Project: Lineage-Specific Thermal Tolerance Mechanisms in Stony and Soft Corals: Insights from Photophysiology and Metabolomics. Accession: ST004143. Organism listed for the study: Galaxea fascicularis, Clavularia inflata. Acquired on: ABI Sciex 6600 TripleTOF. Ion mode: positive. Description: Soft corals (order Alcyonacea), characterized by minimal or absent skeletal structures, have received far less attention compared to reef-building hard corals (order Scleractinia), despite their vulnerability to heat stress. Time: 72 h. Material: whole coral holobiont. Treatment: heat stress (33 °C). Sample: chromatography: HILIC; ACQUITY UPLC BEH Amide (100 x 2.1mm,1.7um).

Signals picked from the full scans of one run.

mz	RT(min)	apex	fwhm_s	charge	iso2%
636.793	6.20	3.7e6	7	-	-
606.294	6.20	3.3e6	5	2	-
553.814	6.20	2.8e6	8	-	-
805.740	6.20	2.6e6	5	-	-
965.676	6.20	2.6e6	8	-	-
804.731	6.20	2.5e6	5	-	-
773.758	6.20	2.2e6	6	-	-
732.255	6.20	2.2e6	6	2	-
1164.636	6.20	1.5e6	6	-	-
794.750	6.20	1.5e6	5	-	-
910.698	6.20	1.5e6	3	-	-
908.744	6.20	1.5e6	5	-	-
278.944	6.20	1.4e6	5	-	-
252.928	6.20	1.3e6	9	-	-
766.744	6.20	1.3e6	7	-	-
688.786	6.20	1.3e6	3	-	-
891.207	6.20	1.0e6	9	2	-
212.972	6.20	1.0e6	5	-	-
84.971	6.20	1.0e6	7	-	-
172.980	6.20	1.0e6	4	-	-
924.187	6.20	9.1e5	8	-	-
1082.632	6.21	5.4e6	8	-	-
923.684	6.21	3.9e6	8	-	-
845.758	6.21	3.3e6	7	-	-
1049.646	6.21	3.1e6	9	-	-
720.776	6.21	3.0e6	8	-	-
996.667	6.21	2.7e6	8	-	-
1155.611	6.21	1.8e6	8	-	-
318.900	6.21	1.2e6	8	-	-
107.073	6.21	1.1e6	7	-	-
751.775	6.21	1.1e6	7	-	-
464.882	6.21	1.0e6	7	-	-
955.185	6.21	1.0e6	3	-	-
785.740	6.21	9.4e5	6	-	-
77.641	6.21	8.6e5	7	-	-
208.938	6.22	5.3e6	9	-	-
341.885	6.22	2.6e6	9	-	-
1135.613	6.22	1.5e6	9	-	-
354.895	6.22	1.3e6	8	-	-
100.076	6.23	2.3e6	3	-	-
281.105	6.24	1.4e6	5	-	-
193.053	6.25	1.0e7	3	-	-
176.128	6.25	8.1e6	5	1	-
347.145	6.25	7.3e6	3	-	-
274.126	6.25	4.2e6	3	-	-
215.052	6.25	3.6e6	3	-	-
180.979	6.26	1.2e6	42	-	-
105.110	6.26	9.8e5	9	-	-
278.140	6.26	8.6e5	7	-	-
99.044	6.28	7.7e6	5	-	-
126.077	6.28	6.1e6	5	-	-
180.073	6.28	4.5e6	4	-	-
247.004	6.28	3.7e6	41	1	-
89.024	6.28	1.2e6	3	-	-
184.133	6.28	1.2e6	6	-	-
158.081	6.28	1.0e6	10	-	-
139.098	6.28	9.0e5	125	-	-
118.058	6.29	1.2e7	4	1	-
232.168	6.29	6.7e6	4	-	-
114.091	6.29	4.4e6	13	-	-
434.971	6.29	9.4e5	8	-	-
204.134	6.30	4.9e6	29	-	-
80.050	6.30	2.0e6	6	-	-
196.097	6.30	8.1e5	39	-	-
238.129	6.31	1.0e7	5	1	-
220.118	6.31	6.9e6	5	1	-
174.124	6.31	4.0e6	33	-	-
101.060	6.31	3.1e6	2	-	-
188.128	6.32	4.5e6	10	-	-
236.149	6.32	1.7e6	13	-	-
258.110	6.33	8.1e6	4	1	-
83.060	6.33	6.8e6	9	-	-
144.102	6.33	4.9e6	55	-	-
217.154	6.33	1.0e6	4	-	-
341.169	6.33	9.0e5	26	-	-
122.071	6.34	5.6e6	9	-	-
101.060	6.34	5.3e6	4	-	-
190.108	6.34	2.7e6	15	-	-
239.026	6.34	2.0e6	14	-	-
131.034	6.35	8.7e6	3	-	-
163.079	6.35	4.6e6	4	-	-
280.092	6.35	2.1e6	5	-	-
148.061	6.37	8.0e6	5	1	-
174.076	6.37	5.7e6	5	-	-
130.050	6.37	3.5e6	6	-	-
261.108	6.37	3.5e6	5	1	-
158.118	6.37	3.3e6	45	-	-
192.135	6.37	2.6e6	36	-	-
214.006	6.37	2.4e6	5	-	-
246.117	6.37	1.7e6	26	-	-
192.024	6.37	1.3e6	6	-	-
160.105	6.37	1.2e6	14	-	-
235.093	6.37	1.2e6	5	-	-
253.999	6.37	1.1e6	5	-	-
102.055	6.37	1.0e6	8	-	-
192.108	6.37	9.6e5	32	-	-
319.970	6.37	9.1e5	5	-	-
190.119	6.37	9.0e5	23	-	-
286.151	6.37	8.7e5	3	-	-
359.963	6.37	8.6e5	5	-	-
401.973	6.37	8.1e5	4	-	-
84.045	6.38	3.6e6	6	-	-
296.009	6.38	1.4e6	5	-	-
303.119	6.38	1.4e6	3	-	-
243.098	6.38	1.2e6	7	-	-
132.077	6.38	1.1e6	23	-	-
214.144	6.38	1.1e6	6	-	-
175.072	6.38	9.4e5	7	-	-
347.145	6.39	1.1e7	3	1	-
126.078	6.39	8.4e6	5	-	-
177.087	6.39	3.8e6	17	-	-
171.076	6.39	2.8e6	50	-	-
147.077	6.39	8.9e5	16	-	-
245.113	6.40	1.2e7	25	-	-
97.076	6.40	4.0e6	12	-	-
174.113	6.40	3.7e6	55	1	21
125.082	6.40	3.1e6	15	-	-
229.118	6.40	1.5e6	4	-	-
159.077	6.40	1.3e6	16	-	-
208.064	6.40	1.0e6	3	-	-
122.071	6.41	6.3e6	4	-	-
282.118	6.41	5.2e6	3	-	-
270.156	6.41	2.3e6	6	-	-
248.095	6.41	1.9e6	6	-	-
220.064	6.41	1.4e6	4	-	-
223.108	6.41	9.8e5	4	-	-
365.106	6.42	1.5e6	5	-	-
276.144	6.43	9.7e6	3	1	-
110.071	6.43	4.8e6	15	-	-
192.112	6.43	2.5e6	35	-	-
190.144	6.43	1.8e6	34	-	-
230.140	6.43	1.1e6	7	-	-
198.053	6.43	1.0e6	31	-	-
203.104	6.43	8.7e5	13	-	-
118.086	6.44	6.4e6	10	-	-
96.056	6.44	4.5e6	13	-	-
192.114	6.44	3.0e6	31	-	-
194.127	6.44	2.7e6	40	-	-
148.097	6.44	2.6e6	44	-	-
329.058	6.44	1.9e6	21	-	-
177.114	6.44	1.1e6	126	-	-
154.061	6.44	1.0e6	116	-	-
137.082	6.45	1.4e6	132	-	-
279.170	6.45	1.2e6	4	-	-
289.139	6.45	8.5e5	12	-	-
182.079	6.46	3.1e6	29	-	-
205.120	6.46	1.2e6	4	-	-
352.161	6.46	1.0e6	5	-	-
317.135	6.46	8.7e5	3	-	-
193.120	6.48	1.6e6	39	-	-
330.009	6.48	8.3e5	23	-	-
114.091	6.49	3.5e6	128	-	-
174.103	6.49	1.1e6	114	-	-
192.132	6.51	2.4e6	26	-	-
110.071	6.53	5.2e6	7	-	-
114.103	6.53	1.7e6	28	-	-
160.106	6.53	1.1e6	10	-	-
116.071	6.53	9.5e5	68	-	-
126.078	6.54	9.7e6	9	-	-
347.145	6.54	3.6e6	3	-	-
112.062	6.55	5.1e6	17	-	-
160.088	6.56	2.0e6	119	-	-
322.150	6.57	4.5e6	5	1	-
160.090	6.57	8.0e5	18	-	-
261.145	6.59	6.1e6	3	-	-
99.055	6.60	6.2e6	22	-	-
112.062	6.60	4.9e6	8	-	-
273.145	6.60	4.1e6	3	-	-
269.105	6.60	2.4e6	15	-	-
268.139	6.61	2.2e6	6	-	-
250.128	6.61	1.2e6	7	-	-
251.095	6.61	9.4e5	16	-	-
218.139	6.62	1.8e6	3	-	-
247.129	6.62	1.4e6	5	-	-
131.129	6.64	7.1e6	29	-	-
204.123	6.64	6.6e6	3	1	-
91.050	6.64	1.7e6	27	-	-
404.993	6.64	1.1e6	15	-	-
158.093	6.65	3.2e6	11	-	-
201.123	6.66	1.8e6	4	-	-
115.087	6.67	1.6e6	6	-	-
72.081	6.67	1.6e6	30	-	-
132.113	6.67	1.2e6	6	-	-
483.061	6.67	1.1e6	4	-	-
126.078	6.71	9.3e6	5	-	-
123.055	6.73	1.3e6	92	-	-
260.172	6.73	9.4e5	4	-	-
104.107	6.74	6.3e6	39	-	-
214.109	6.74	9.2e5	109	-	-
306.932	6.75	1.1e6	3	-	-
213.113	6.75	8.3e5	117	-	-
83.061	6.76	8.2e6	110	-	-
164.921	6.76	2.8e6	5	-	-
136.087	6.76	1.9e6	128	-	-
173.082	6.76	1.8e6	127	-	-
188.093	6.76	1.6e6	112	-	-
200.093	6.76	1.4e6	114	-	-
187.098	6.76	1.4e6	123	-	-
510.239	6.76	9.2e5	14	2	-
215.104	6.76	8.9e5	113	-	-
201.113	6.76	8.1e5	119	-	-
112.062	6.77	5.4e6	8	-	-
82.065	6.77	2.7e6	62	-	-
176.093	6.77	1.9e6	112	-	-
297.185	6.77	1.8e6	13	-	-
199.098	6.77	1.2e6	129	-	-
205.082	6.77	9.3e5	9	-	-
160.105	6.77	9.2e5	27	-	-
142.939	6.79	4.2e6	4	-	-
236.113	6.79	3.6e6	8	-	-
382.837	6.79	2.3e6	3	-	-
128.071	6.79	2.0e6	44	-	-
502.771	6.79	1.7e6	3	-	-
480.792	6.79	1.7e6	3	-	-
401.869	6.79	1.6e6	4	-	-
376.820	6.79	1.4e6	3	-	-
378.853	6.79	1.2e6	3	-	-
297.897	6.79	1.2e6	3	-	-
187.072	6.79	1.1e6	40	-	-
518.751	6.79	1.1e6	5	-	-
132.066	6.79	1.0e6	12	-	-
339.111	6.79	8.7e5	5	-	-
360.842	6.79	8.1e5	3	-	-
496.770	6.79	8.0e5	3	-	-
382.824	6.79	8.0e5	4	-	-
202.997	6.80	2.9e6	5	-	-
404.820	6.80	1.6e6	5	-	-
218.975	6.80	1.3e6	5	-	-
524.756	6.80	1.3e6	3	-	-
281.920	6.80	1.2e6	4	-	-
398.801	6.80	9.6e5	5	-	-
423.851	6.80	8.3e5	4	-	-
644.706	6.80	8.3e5	3	-	-
241.129	6.80	8.2e5	5	-	-
306.852	6.81	2.8e6	12	-	-
426.802	6.81	1.4e6	3	-	-
445.833	6.81	1.1e6	5	-	-
284.870	6.82	8.8e6	7	-	-
546.752	6.82	2.8e6	6	-	-
540.734	6.82	1.2e6	7	-	-
830.606	6.82	8.2e5	5	-	-
162.076	6.83	8.2e6	64	-	-
303.902	6.83	4.9e6	5	1	13
213.123	6.83	4.7e6	7	1	-
524.772	6.83	3.1e6	4	-	-
764.662	6.83	2.0e6	3	-	-
319.880	6.83	1.8e6	6	-	-
786.646	6.83	1.8e6	4	-	-
344.929	6.83	1.5e6	5	-	-
497.832	6.83	1.4e6	3	-	-
808.625	6.83	1.3e6	4	-	-
259.937	6.83	1.2e6	3	-	-
802.614	6.83	9.0e5	4	-	-
543.802	6.83	8.8e5	4	-	-
780.631	6.83	8.7e5	5	-	-
701.113	6.83	8.5e5	7	-	-
209.048	6.84	9.5e6	7	1	-
502.788	6.84	2.3e6	3	-	-
321.913	6.84	1.2e6	5	-	-
565.783	6.84	1.0e6	5	-	-
299.201	6.84	9.9e5	10	-	-
204.087	6.84	9.8e5	130	-	-
347.145	6.84	9.1e5	7	-	-
759.710	6.84	9.1e5	3	-	-
389.203	6.85	1.6e6	3	-	-
262.075	6.85	8.0e5	5	-	-
325.884	6.86	2.3e6	9	1	16
568.733	6.86	8.0e5	6	-	-
328.834	6.87	9.4e5	8	-	-
491.224	6.90	1.2e6	4	-	-
388.843	6.90	1.1e6	9	-	-
295.129	6.91	6.7e6	3	1	-
347.866	6.91	1.1e6	9	-	-
160.106	6.91	9.1e5	28	-	-
189.114	6.91	9.0e5	123	-	-
264.090	6.93	2.3e6	3	-	-
128.954	6.97	1.5e6	48	-	-
112.062	6.98	4.6e6	4	-	-
452.233	6.98	1.1e6	15	2	-
131.129	7.03	6.4e6	126	1	-
455.117	7.03	1.7e6	3	-	-
114.103	7.04	1.5e6	117	-	-
126.078	7.05	9.2e6	9	-	-
112.062	7.07	5.1e6	15	-	-
182.079	7.08	4.4e6	15	1	-
165.058	7.11	1.9e6	100	-	-
611.168	7.15	8.3e5	4	-	-
247.004	7.16	2.5e6	95	-	-
568.313	7.22	8.8e5	6	2	-
262.982	7.23	1.6e6	81	-	-
329.007	7.25	2.1e6	67	-	-
344.984	7.26	1.1e6	69	-	-
126.078	7.27	8.8e6	3	-	-
112.062	7.28	4.6e6	3	-	-
414.197	7.28	1.3e6	5	-	-
313.132	7.28	1.2e6	9	1	-
180.979	7.28	8.3e5	121	-	-
611.168	7.35	8.2e5	4	-	-
112.062	7.40	4.8e6	6	-	-
126.078	7.43	8.9e6	8	-	-
297.185	7.51	1.3e6	7	-	-
247.096	7.53	1.1e6	4	-	-
112.062	7.56	5.1e6	5	-	-
126.078	7.59	8.8e6	6	-	-
404.993	7.63	1.3e6	108	-	-
160.106	7.79	8.7e5	60	-	-
126.078	7.81	8.9e6	9	-	-
112.062	7.86	5.1e6	13	1	-
126.078	7.88	9.4e6	3	-	-
126.078	7.99	8.9e6	6	-	-
126.078	8.04	8.7e6	3	-	-
181.028	8.06	3.5e6	210	-	-
165.051	8.07	1.3e7	207	-	-
140.002	8.07	8.4e6	110	-	-
146.081	8.08	1.1e7	5	-	-
322.990	8.09	1.5e6	112	-	-
473.169	8.09	1.4e6	15	1	-
126.078	8.10	8.6e6	6	-	-
389.016	8.10	8.7e5	106	-	-
167.049	8.13	2.1e6	179	-	-
112.062	8.14	4.8e6	11	-	-
166.051	8.14	1.6e6	179	-	-
142.035	8.15	6.9e6	82	-	-
332.608	8.16	8.8e5	7	-	-
140.002	8.18	8.4e6	29	-	-
98.975	8.19	2.0e6	179	-	-
126.078	8.21	8.7e6	4	-	-
146.081	8.23	1.2e7	8	-	-
277.092	8.25	1.4e6	16	2	-
142.035	8.28	6.9e6	8	-	-
126.078	8.34	8.4e6	8	-	-
83.061	8.34	7.0e6	35	-	-
112.062	8.34	4.8e6	13	-	-
442.747	8.34	1.5e6	5	2	-
126.078	8.44	8.9e6	7	-	-
142.035	8.46	6.9e6	21	-	-
203.150	8.50	2.8e6	31	1	-
126.078	8.52	8.2e6	5	-	-
112.062	8.52	4.3e6	6	-	-
205.155	8.57	9.4e5	27	-	-
126.078	8.59	8.3e6	3	-	-
124.024	8.59	6.2e6	117	-	-
371.265	8.64	4.3e6	7	1	-
221.655	8.68	3.4e6	5	2	-
126.078	8.70	9.0e6	15	-	-
140.002	8.74	7.8e6	7	-	-
146.081	8.75	7.4e6	3	-	-
142.035	8.75	7.3e6	7	-	-
305.700	8.81	9.1e5	7	2	-
170.092	8.82	1.8e6	158	-	-
175.119	8.83	9.7e5	33	-	-
101.035	8.85	1.6e6	219	-	-
143.036	8.86	1.0e6	143	-	-
126.078	8.89	8.6e6	3	-	-
373.244	8.89	9.3e5	7	-	-
112.062	8.91	4.5e6	7	1	-
146.118	8.93	2.0e6	3	-	-
116.046	8.93	1.4e6	224	-	-
126.078	8.95	8.9e6	5	-	-
160.046	8.97	1.3e6	119	-	-
126.078	9.01	8.6e6	3	-	-
321.913	9.02	2.4e6	68	1	15
112.062	9.03	4.6e6	5	-	-
221.084	9.08	8.2e5	9	2	-
112.062	9.11	4.7e6	5	-	-
126.078	9.14	8.4e6	4	-	-
146.980	9.20	8.6e5	75	-	-
142.035	9.26	7.5e6	62	-	-
126.078	9.29	8.8e6	3	-	-
171.066	9.33	3.9e6	10	-	-
277.110	9.34	1.1e7	9	1	4
179.074	9.34	9.5e6	10	1	4
99.044	9.34	7.1e6	9	1	-
117.055	9.34	3.6e6	9	1	-
139.059	9.36	1.7e6	9	-	-
158.012	9.36	1.7e6	179	-	-
126.077	9.37	9.0e6	4	-	-
144.033	9.38	1.3e6	168	-	-
112.062	9.40	4.7e6	5	-	-
189.160	9.44	9.0e6	13	1	-
126.077	9.48	9.5e6	8	-	-
144.102	9.48	3.4e6	19	1	-
132.102	9.54	1.3e6	9	-	-
252.144	9.54	1.2e6	3	-	-
125.025	9.55	9.0e5	144	-	-
126.078	9.58	9.1e6	5	-	-
162.112	9.58	2.6e6	12	-	-
146.118	9.58	2.4e6	9	-	-
202.108	9.58	1.8e6	12	-	-
174.124	9.58	1.3e6	9	-	-
158.118	9.58	8.7e5	15	-	-
176.128	9.58	8.5e5	7	-	-
112.062	9.59	4.8e6	9	-	-
126.078	9.61	9.7e6	14	-	-
118.086	9.61	6.5e6	74	-	-
183.062	9.68	2.0e6	166	-	-
122.081	9.79	9.0e5	182	-	-
663.454	9.85	8.3e5	5	1	-
128.954	9.94	1.3e6	15	-	-
126.078	9.95	1.0e7	5	-	-
